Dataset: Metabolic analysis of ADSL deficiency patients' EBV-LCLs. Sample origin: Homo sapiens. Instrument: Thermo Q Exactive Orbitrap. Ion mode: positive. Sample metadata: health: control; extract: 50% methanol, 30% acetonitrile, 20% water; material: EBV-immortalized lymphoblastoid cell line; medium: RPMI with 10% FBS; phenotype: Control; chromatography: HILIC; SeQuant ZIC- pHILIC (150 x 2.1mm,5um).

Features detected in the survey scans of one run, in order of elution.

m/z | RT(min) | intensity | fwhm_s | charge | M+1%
102.068 | 9.25 | 1.2e5 | 28 | - | -
222.170 | 9.25 | 1.2e5 | 94 | - | -
170.129 | 9.25 | 1.1e5 | 10 | - | -
183.102 | 9.25 | 1.0e5 | 78 | - | -
105.954 | 9.25 | 1.0e5 | 108 | - | -
158.118 | 9.25 | 9.8e4 | 9 | - | -
162.984 | 9.25 | 9.4e4 | 97 | - | -
400.029 | 9.25 | 9.3e4 | 6 | - | -
187.999 | 9.25 | 8.4e4 | 26 | - | -
220.182 | 9.25 | 8.1e4 | 11 | - | -
328.011 | 9.27 | 4.5e5 | 178 | - | -
196.064 | 9.27 | 1.9e5 | 14 | - | -
164.067 | 9.27 | 1.9e5 | 72 | - | -
186.124 | 9.27 | 1.8e5 | 124 | - | -
127.019 | 9.27 | 1.6e5 | 14 | - | -
545.030 | 9.27 | 1.4e5 | 14 | - | -
89.071 | 9.27 | 1.3e5 | 84 | - | -
360.213 | 9.27 | 1.1e5 | 14 | - | -
567.011 | 9.27 | 1.1e5 | 16 | - | -
117.091 | 9.27 | 1.0e5 | 9 | - | -
158.173 | 9.27 | 9.5e4 | 25 | - | -
221.138 | 9.27 | 9.2e4 | 21 | - | -
142.123 | 9.27 | 9.0e4 | 17 | - | -
286.201 | 9.27 | 8.8e4 | 25 | - | -
506.088 | 9.29 | 1.3e5 | 20 | - | -
420.015 | 9.31 | 3.6e5 | 19 | - | -
295.000 | 9.31 | 3.5e5 | 20 | - | -
98.984 | 9.31 | 3.2e5 | 28 | - | -
132.075 | 9.31 | 2.4e5 | 9 | - | -
88.112 | 9.31 | 1.5e5 | 53 | - | -
143.118 | 9.31 | 1.5e5 | 30 | - | -
103.087 | 9.31 | 1.3e5 | 102 | - | -
206.102 | 9.31 | 1.2e5 | 44 | - | -
275.258 | 9.31 | 1.2e5 | 10 | - | -
356.975 | 9.31 | 9.0e4 | 10 | - | -
501.065 | 9.31 | 8.6e4 | 11 | - | -
346.032 | 9.33 | 2.2e5 | 165 | - | -
212.109 | 9.33 | 1.5e5 | 10 | - | -
231.134 | 9.33 | 1.2e5 | 26 | - | -
203.103 | 9.33 | 1.2e5 | 59 | - | -
113.071 | 9.33 | 1.1e5 | 15 | - | -
215.066 | 9.33 | 1.0e5 | 11 | - | -
158.096 | 9.33 | 9.8e4 | 20 | - | -
186.222 | 9.33 | 8.1e4 | 19 | - | -
181.122 | 9.33 | 8.0e4 | 16 | - | -
176.092 | 9.35 | 4.6e5 | 31 | - | -
316.982 | 9.35 | 3.6e5 | 25 | - | -
209.978 | 9.35 | 2.7e5 | 12 | - | -
188.092 | 9.35 | 2.0e5 | 161 | - | -
463.978 | 9.35 | 1.1e5 | 9 | - | -
528.070 | 9.35 | 1.0e5 | 9 | - | -
404.076 | 9.35 | 1.0e5 | 5 | - | -
112.039 | 9.35 | 8.9e4 | 21 | - | -
216.123 | 9.37 | 1.3e5 | 82 | - | -
275.950 | 9.37 | 1.2e5 | 10 | - | -
146.092 | 9.37 | 1.1e5 | 26 | - | -
231.144 | 9.37 | 9.8e4 | 19 | - | -
132.059 | 9.39 | 8.1e5 | 30 | - | -
381.074 | 9.39 | 3.7e5 | 26 | - | -
187.108 | 9.39 | 2.2e5 | 120 | - | -
186.076 | 9.39 | 2.0e5 | 170 | - | -
167.082 | 9.39 | 1.6e5 | 45 | - | -
210.170 | 9.39 | 1.6e5 | 16 | - | -
145.134 | 9.39 | 1.4e5 | 21 | - | -
171.120 | 9.39 | 1.2e5 | 11 | - | -
227.139 | 9.39 | 1.2e5 | 10 | - | -
212.180 | 9.39 | 1.1e5 | 21 | - | -
592.160 | 9.39 | 1.1e5 | 7 | - | -
269.111 | 9.39 | 9.9e4 | 10 | - | -
220.118 | 9.39 | 9.8e4 | 20 | - | -
191.103 | 9.41 | 2.1e5 | 15 | - | -
426.058 | 9.41 | 1.2e5 | 7 | - | -
206.140 | 9.41 | 1.2e5 | 31 | - | -
128.082 | 9.41 | 8.4e4 | 20 | - | -
127.087 | 9.44 | 2.6e5 | 160 | - | -
323.026 | 9.44 | 2.4e5 | 10 | - | -
391.284 | 9.44 | 1.9e5 | 89 | - | -
288.225 | 9.44 | 1.4e5 | 79 | - | -
235.014 | 9.44 | 1.1e5 | 4 | - | -
212.009 | 9.44 | 1.1e5 | 5 | - | -
174.992 | 9.44 | 1.0e5 | 14 | - | -
684.202 | 9.44 | 8.4e4 | 9 | - | -
212.103 | 9.46 | 4.4e5 | 18 | - | -
133.071 | 9.46 | 3.1e5 | 20 | - | -
198.124 | 9.46 | 2.4e5 | 41 | - | -
423.183 | 9.46 | 2.3e5 | 38 | - | -
154.047 | 9.46 | 2.0e5 | 10 | - | -
252.049 | 9.46 | 1.5e5 | 6 | - | -
135.073 | 9.46 | 8.8e4 | 9 | - | -
212.106 | 9.48 | 4.3e5 | 30 | - | -
196.080 | 9.48 | 2.3e5 | 43 | - | -
245.150 | 9.48 | 2.1e5 | 46 | - | -
152.071 | 9.48 | 1.7e5 | 18 | - | -
458.066 | 9.48 | 1.2e5 | 11 | - | -
112.076 | 9.48 | 1.1e5 | 16 | - | -
260.171 | 9.48 | 1.1e5 | 6 | - | -
139.018 | 9.50 | 7.0e5 | 91 | - | -
216.022 | 9.50 | 3.8e5 | 15 | - | -
149.023 | 9.50 | 2.8e5 | 171 | - | -
325.143 | 9.50 | 2.7e5 | 14 | - | -
427.154 | 9.50 | 2.4e5 | 14 | - | -
387.117 | 9.50 | 2.2e5 | 9 | - | -
94.065 | 9.50 | 2.0e5 | 24 | - | -
176.029 | 9.52 | 6.1e5 | 11 | - | -
173.092 | 9.52 | 5.7e5 | 19 | - | -
215.094 | 9.52 | 2.6e5 | 29 | - | -
329.069 | 9.52 | 2.3e5 | 10 | - | -
432.280 | 9.52 | 2.3e5 | 20 | - | -
244.118 | 9.52 | 1.6e5 | 15 | - | -
205.118 | 9.52 | 1.5e5 | 11 | - | -
115.058 | 9.52 | 1.5e5 | 10 | - | -
186.124 | 9.52 | 1.4e5 | 7 | - | -
487.189 | 9.52 | 1.3e5 | 13 | - | -
252.077 | 9.52 | 1.3e5 | 11 | - | -
328.160 | 9.52 | 9.4e4 | 18 | - | -
140.071 | 9.52 | 8.9e4 | 10 | - | -
133.063 | 9.54 | 7.9e5 | 15 | - | -
212.085 | 9.54 | 4.3e5 | 16 | - | -
112.087 | 9.54 | 3.6e5 | 161 | - | -
339.621 | 9.54 | 3.0e5 | 19 | - | -
127.050 | 9.54 | 2.7e5 | 83 | - | -
332.075 | 9.54 | 1.5e5 | 6 | - | -
405.189 | 9.54 | 1.4e5 | 36 | - | -
232.040 | 9.54 | 1.2e5 | 15 | - | -
235.075 | 9.54 | 8.6e4 | 16 | - | -
194.102 | 9.56 | 7.7e5 | 30 | - | -
230.096 | 9.56 | 5.5e5 | 11 | - | -
164.092 | 9.56 | 2.3e5 | 14 | - | -
281.994 | 9.56 | 2.1e5 | 13 | - | -
418.052 | 9.56 | 1.9e5 | 14 | - | -
196.073 | 9.56 | 1.8e5 | 7 | - | -
656.252 | 9.56 | 1.2e5 | 10 | - | -
131.082 | 9.58 | 5.8e5 | 16 | - | -
136.112 | 9.58 | 3.3e5 | 208 | - | -
100.112 | 9.58 | 2.6e5 | 11 | - | -
465.207 | 9.58 | 1.6e5 | 11 | - | -
452.394 | 9.60 | 1.9e5 | 19 | - | -
236.150 | 9.62 | 3.6e5 | 11 | - | -
91.058 | 9.64 | 6.5e5 | 13 | - | -
174.011 | 9.64 | 2.0e5 | 5 | - | -
416.055 | 9.64 | 1.9e5 | 11 | - | -
131.709 | 9.64 | 1.8e5 | 15 | - | -
139.018 | 9.67 | 8.8e5 | 16 | - | -
178.059 | 9.67 | 7.4e5 | 34 | - | -
325.154 | 9.67 | 2.1e5 | 10 | - | -
200.041 | 9.67 | 1.0e5 | 9 | - | -
263.146 | 9.69 | 5.3e5 | 10 | - | -
136.048 | 9.69 | 5.0e5 | 14 | - | -
365.146 | 9.69 | 2.5e5 | 11 | - | -
213.123 | 9.69 | 1.9e5 | 6 | - | -
91.979 | 9.69 | 8.3e4 | 24 | - | -
290.134 | 9.71 | 3.6e5 | 13 | - | -
389.179 | 9.73 | 3.4e5 | 11 | - | -
249.156 | 9.73 | 1.1e5 | 15 | - | -
132.090 | 9.75 | 6.2e5 | 15 | - | -
258.128 | 9.75 | 1.8e5 | 18 | - | -
83.062 | 9.75 | 1.1e5 | 6 | - | -
103.123 | 9.75 | 1.0e5 | 18 | - | -
115.050 | 9.75 | 9.9e4 | 18 | - | -
537.165 | 9.75 | 7.8e4 | 18 | - | -
132.119 | 9.77 | 8.3e5 | 5 | - | -
132.036 | 9.77 | 7.3e5 | 8 | - | -
184.073 | 9.77 | 3.0e5 | 14 | - | -
362.084 | 9.77 | 2.7e5 | 11 | - | -
469.198 | 9.77 | 2.6e5 | 9 | - | -
411.161 | 9.77 | 1.8e5 | 11 | - | -
296.066 | 9.79 | 5.5e5 | 13 | - | -
537.195 | 9.79 | 4.0e5 | 10 | - | -
336.087 | 9.79 | 4.0e5 | 10 | - | -
302.074 | 9.79 | 3.9e5 | 10 | - | -
98.984 | 9.79 | 3.1e5 | 23 | - | -
574.094 | 9.79 | 2.7e5 | 15 | - | -
332.999 | 9.79 | 1.9e5 | 14 | - | -
237.170 | 9.79 | 8.8e4 | 6 | - | -
259.107 | 9.81 | 3.7e5 | 14 | - | -
135.101 | 9.81 | 2.3e5 | 33 | - | -
212.127 | 9.81 | 2.1e5 | 10 | - | -
156.083 | 9.81 | 1.8e5 | 13 | - | -
200.041 | 9.81 | 1.6e5 | 8 | - | -
124.998 | 9.81 | 1.5e5 | 6 | - | -
208.127 | 9.81 | 1.5e5 | 18 | - | -
149.100 | 9.81 | 1.5e5 | 19 | - | -
349.118 | 9.83 | 5.4e5 | 25 | - | -
157.074 | 9.83 | 2.4e5 | 25 | - | -
258.070 | 9.83 | 2.3e5 | 6 | - | -
362.628 | 9.83 | 2.1e5 | 6 | - | -
496.420 | 9.83 | 1.2e5 | 14 | - | -
86.096 | 9.83 | 1.2e5 | 5 | - | -
107.070 | 9.83 | 1.1e5 | 19 | - | -
284.106 | 9.83 | 1.0e5 | 13 | - | -
169.097 | 9.83 | 9.7e4 | 16 | - | -
159.076 | 9.85 | 3.7e5 | 19 | - | -
252.997 | 9.85 | 2.6e5 | 200 | - | -
168.946 | 9.85 | 2.4e5 | 16 | - | -
205.108 | 9.85 | 1.4e5 | 21 | - | -
216.123 | 9.85 | 1.2e5 | 8 | - | -
175.108 | 9.85 | 1.2e5 | 15 | - | -
199.108 | 9.85 | 1.2e5 | 15 | - | -
340.154 | 9.85 | 1.0e5 | 6 | - | -
218.102 | 9.85 | 1.0e5 | 13 | - | -
155.118 | 9.85 | 1.0e5 | 9 | - | -
171.103 | 9.85 | 7.8e4 | 5 | - | -
122.081 | 9.88 | 7.8e5 | 18 | - | -
111.055 | 9.88 | 7.7e5 | 13 | - | -
108.056 | 9.88 | 5.2e5 | 15 | - | -
344.034 | 9.88 | 2.2e5 | 28 | - | -
411.094 | 9.88 | 2.0e5 | 9 | - | -
92.016 | 9.88 | 1.7e5 | 10 | - | -
215.125 | 9.88 | 1.7e5 | 18 | - | -
332.005 | 9.88 | 1.5e5 | 24 | - | -
125.084 | 9.88 | 1.4e5 | 5 | - | -
89.071 | 9.88 | 1.2e5 | 15 | - | -
231.098 | 9.88 | 1.2e5 | 16 | - | -
298.097 | 9.88 | 1.1e5 | 8 | - | -
161.092 | 9.88 | 1.1e5 | 11 | - | -
295.166 | 9.88 | 1.0e5 | 24 | - | -
105.954 | 9.88 | 9.9e4 | 19 | - | -
299.948 | 9.88 | 9.9e4 | 9 | - | -
168.069 | 9.88 | 9.7e4 | 15 | - | -
320.243 | 9.88 | 9.3e4 | 19 | - | -
232.118 | 9.88 | 9.0e4 | 9 | - | -
290.161 | 9.88 | 8.5e4 | 16 | - | -
182.081 | 9.88 | 8.1e4 | 10 | - | -
115.075 | 9.88 | 7.9e4 | 9 | - | -
280.165 | 9.88 | 7.9e4 | 15 | - | -
212.087 | 9.90 | 3.6e5 | 14 | - | -
139.050 | 9.90 | 2.0e5 | 18 | - | -
187.108 | 9.90 | 2.0e5 | 21 | - | -
333.169 | 9.90 | 1.6e5 | 16 | - | -
244.118 | 9.90 | 1.5e5 | 18 | - | -
205.118 | 9.90 | 1.5e5 | 13 | - | -
130.123 | 9.90 | 1.4e5 | 24 | - | -
151.032 | 9.90 | 1.4e5 | 15 | - | -
256.175 | 9.90 | 1.3e5 | 16 | - | -
488.235 | 9.90 | 1.3e5 | 14 | - | -
284.992 | 9.90 | 1.2e5 | 9 | - | -
185.129 | 9.90 | 1.1e5 | 16 | - | -
167.107 | 9.90 | 1.1e5 | 13 | - | -
229.118 | 9.90 | 1.1e5 | 10 | - | -
172.110 | 9.90 | 9.6e4 | 13 | - | -
158.096 | 9.90 | 8.5e4 | 9 | - | -
286.201 | 9.90 | 8.4e4 | 14 | - | -
232.127 | 9.90 | 8.3e4 | 16 | - | -
180.102 | 9.90 | 8.2e4 | 19 | - | -
172.133 | 9.90 | 7.8e4 | 8 | - | -
130.050 | 9.92 | 8.0e5 | 4 | - | -
153.991 | 9.92 | 3.1e5 | 11 | - | -
193.984 | 9.92 | 3.1e5 | 11 | - | -
234.918 | 9.92 | 2.4e5 | 15 | - | -
365.079 | 9.92 | 1.8e5 | 10 | - | -
259.955 | 9.92 | 1.5e5 | 10 | - | -
193.095 | 9.92 | 1.5e5 | 11 | - | -
74.060 | 9.92 | 1.1e5 | 13 | - | -
137.984 | 9.92 | 8.1e4 | 18 | - | -
180.044 | 9.94 | 3.1e5 | 21 | - | -
123.055 | 9.94 | 2.3e5 | 19 | - | -
117.066 | 9.94 | 1.6e5 | 19 | - | -
144.927 | 9.94 | 1.3e5 | 14 | - | -
144.102 | 9.94 | 1.3e5 | 15 | - | -
162.112 | 9.94 | 1.3e5 | 8 | - | -
476.306 | 9.94 | 1.3e5 | 26 | - | -
112.051 | 9.94 | 1.2e5 | 16 | - | -
274.910 | 9.94 | 1.2e5 | 6 | - | -
206.102 | 9.94 | 1.2e5 | 11 | - | -
171.105 | 9.94 | 1.1e5 | 9 | - | -
432.068 | 9.94 | 1.1e5 | 10 | - | -
156.102 | 9.94 | 1.1e5 | 14 | - | -
203.103 | 9.94 | 1.1e5 | 14 | - | -
109.076 | 9.94 | 1.1e5 | 14 | - | -
241.144 | 9.94 | 9.2e4 | 8 | - | -
186.113 | 9.94 | 9.0e4 | 13 | - | -
118.082 | 9.94 | 9.0e4 | 10 | - | -
220.118 | 9.94 | 8.7e4 | 9 | - | -
184.097 | 9.94 | 8.6e4 | 11 | - | -
223.133 | 9.94 | 8.5e4 | 9 | - | -
321.115 | 9.94 | 8.4e4 | 8 | - | -
170.129 | 9.94 | 8.3e4 | 19 | - | -
178.071 | 9.94 | 8.1e4 | 15 | - | -
254.139 | 9.94 | 8.0e4 | 10 | - | -
179.107 | 9.94 | 7.9e4 | 8 | - | -
256.059 | 9.96 | 1.2e5 | 15 | - | -
153.066 | 9.96 | 1.1e5 | 10 | - | -
250.988 | 9.96 | 1.0e5 | 13 | - | -
154.086 | 9.96 | 1.0e5 | 9 | - | -
246.133 | 9.96 | 9.9e4 | 14 | - | -
236.113 | 9.96 | 9.8e4 | 18 | - | -
240.170 | 9.96 | 9.6e4 | 8 | - | -
155.081 | 9.96 | 9.5e4 | 14 | - | -
358.050 | 9.96 | 9.2e4 | 11 | - | -
309.204 | 9.96 | 7.9e4 | 11 | - | -
276.196 | 9.98 | 1.8e5 | 16 | - | -
186.124 | 9.98 | 1.6e5 | 24 | - | -
271.166 | 9.98 | 1.4e5 | 19 | - | -
180.159 | 9.98 | 1.4e5 | 10 | - | -
149.117 | 9.98 | 1.3e5 | 19 | - | -
364.342 | 9.98 | 1.2e5 | 20 | - | -
174.112 | 9.98 | 1.2e5 | 13 | - | -
270.181 | 9.98 | 1.1e5 | 10 | - | -
158.173 | 9.98 | 1.1e5 | 15 | - | -
202.922 | 9.98 | 9.8e4 | 16 | - | -
140.071 | 9.98 | 9.4e4 | 6 | - | -
225.123 | 9.98 | 8.6e4 | 14 | - | -
283.175 | 9.98 | 8.1e4 | 18 | - | -
228.269 | 9.98 | 8.0e4 | 11 | - | -
122.081 | 10.00 | 7.5e5 | 9 | - | -
120.066 | 10.00 | 6.8e5 | 23 | - | -
138.055 | 10.00 | 2.2e5 | 19 | - | -
375.199 | 10.00 | 2.0e5 | 10 | - | -
273.167 | 10.00 | 1.8e5 | 13 | - | -
198.124 | 10.00 | 1.3e5 | 20 | - | -
170.118 | 10.00 | 1.2e5 | 13 | - | -
372.186 | 10.00 | 1.1e5 | 5 | - | -
190.050 | 10.00 | 1.1e5 | 16 | - | -
227.139 | 10.00 | 1.1e5 | 16 | - | -
117.091 | 10.00 | 1.1e5 | 14 | - | -
196.097 | 10.00 | 1.0e5 | 9 | - | -
217.118 | 10.00 | 9.5e4 | 24 | - | -
113.071 | 10.00 | 8.9e4 | 14 | - | -
197.117 | 10.00 | 8.0e4 | 16 | - | -
187.999 | 10.00 | 8.0e4 | 11 | - | -
168.102 | 10.00 | 8.0e4 | 4 | - | -
164.067 | 10.02 | 2.5e5 | 39 | - | -
212.065 | 10.02 | 2.1e5 | 18 | - | -
231.033 | 10.02 | 1.7e5 | 6 | - | -
253.015 | 10.02 | 1.7e5 | 5 | - | -
185.092 | 10.02 | 1.5e5 | 14 | - | -
212.010 | 10.02 | 1.1e5 | 16 | - | -
237.170 | 10.02 | 1.1e5 | 8 | - | -
103.087 | 10.02 | 1.1e5 | 26 | - | -
123.092 | 10.02 | 1.0e5 | 16 | - | -
236.081 | 10.02 | 8.7e4 | 9 | - | -
231.134 | 10.02 | 8.7e4 | 14 | - | -
102.068 | 10.02 | 8.4e4 | 15 | - | -
217.129 | 10.04 | 3.5e5 | 9 | - | -
213.022 | 10.04 | 2.5e5 | 8 | - | -
427.154 | 10.04 | 1.9e5 | 9 | - | -
252.048 | 10.04 | 1.1e5 | 9 | - | -
461.139 | 10.04 | 1.1e5 | 6 | - | -
232.040 | 10.04 | 1.1e5 | 13 | - | -
218.110 | 10.04 | 1.0e5 | 6 | - | -
100.039 | 10.04 | 9.9e4 | 14 | - | -
316.162 | 10.04 | 8.8e4 | 18 | - | -
339.621 | 10.06 | 4.2e5 | 8 | - | -
275.104 | 10.06 | 4.1e5 | 21 | - | -
192.040 | 10.06 | 2.6e5 | 11 | - | -
810.130 | 10.08 | 2.9e5 | 9 | - | -
695.192 | 10.08 | 2.9e5 | 12 | - | -
656.250 | 10.08 | 2.8e5 | 6 | - | -
248.035 | 10.08 | 2.5e5 | 11 | - | -
202.107 | 10.08 | 2.4e5 | 25 | - | -
215.094 | 10.08 | 2.3e5 | 23 | - | -
270.148 | 10.08 | 2.3e5 | 14 | - | -
570.179 | 10.08 | 2.1e5 | 7 | - | -
251.054 | 10.08 | 1.9e5 | 6 | - | -
212.109 | 10.08 | 1.6e5 | 15 | - | -
183.102 | 10.08 | 8.8e4 | 8 | - | -
381.146 | 10.11 | 3.5e5 | 10 | - | -
367.164 | 10.11 | 3.0e5 | 19 | - | -
380.146 | 10.13 | 7.9e5 | 20 | - | -
236.073 | 10.13 | 6.4e5 | 49 | - | -
505.160 | 10.13 | 3.7e5 | 10 | - | -
147.045 | 10.13 | 3.4e5 | 10 | - | -
316.130 | 10.13 | 3.0e5 | 12 | - | -
468.389 | 10.13 | 1.6e5 | 16 | - | -
516.150 | 10.13 | 1.5e5 | 10 | - | -
212.125 | 10.13 | 1.4e5 | 16 | - | -
210.085 | 10.13 | 1.4e5 | 7 | - | -
527.142 | 10.15 | 6.8e5 | 12 | - | -
130.011 | 10.15 | 5.7e5 | 7 | - | -
340.153 | 10.15 | 5.6e5 | 15 | - | -
147.107 | 10.15 | 4.3e5 | 6 | - | -
107.060 | 10.15 | 1.7e5 | 16 | - | -
147.063 | 10.17 | 8.9e5 | 15 | - | -
359.091 | 10.17 | 7.6e5 | 20 | - | -
130.008 | 10.17 | 5.7e5 | 6 | - | -
132.057 | 10.17 | 5.7e5 | 15 | - | -
192.044 | 10.17 | 1.7e5 | 21 | - | -
130.090 | 10.19 | 9.1e5 | 11 | - | -
147.099 | 10.19 | 7.8e5 | 11 | - | -
130.030 | 10.19 | 4.6e5 | 5 | - | -
91.980 | 10.19 | 1.4e5 | 16 | - | -
130.042 | 10.21 | 5.7e5 | 12 | - | -
130.070 | 10.21 | 5.3e5 | 6 | - | -
130.060 | 10.21 | 5.2e5 | 9 | - | -
75.031 | 10.21 | 1.6e5 | 15 | - | -
293.145 | 10.23 | 9.4e5 | 11 | - | -
193.144 | 10.25 | 4.4e5 | 23 | - | -
172.073 | 10.25 | 3.3e5 | 14 | - | -
85.052 | 10.25 | 1.9e5 | 14 | - | -
87.055 | 10.27 | 9.4e5 | 13 | - | -
423.183 | 10.27 | 5.7e5 | 20 | - | -
193.058 | 10.27 | 3.9e5 | 17 | - | -
112.039 | 10.27 | 3.4e5 | 11 | - | -
139.018 | 10.29 | 8.9e5 | 31 | - | -
344.148 | 10.29 | 1.2e5 | 10 | - | -
323.094 | 10.31 | 4.6e5 | 9 | - | -
157.061 | 10.31 | 3.5e5 | 9 | - | -
491.144 | 10.31 | 2.8e5 | 8 | - | -
138.055 | 10.31 | 2.6e5 | 24 | - | -
151.123 | 10.31 | 2.5e5 | 24 | - | -
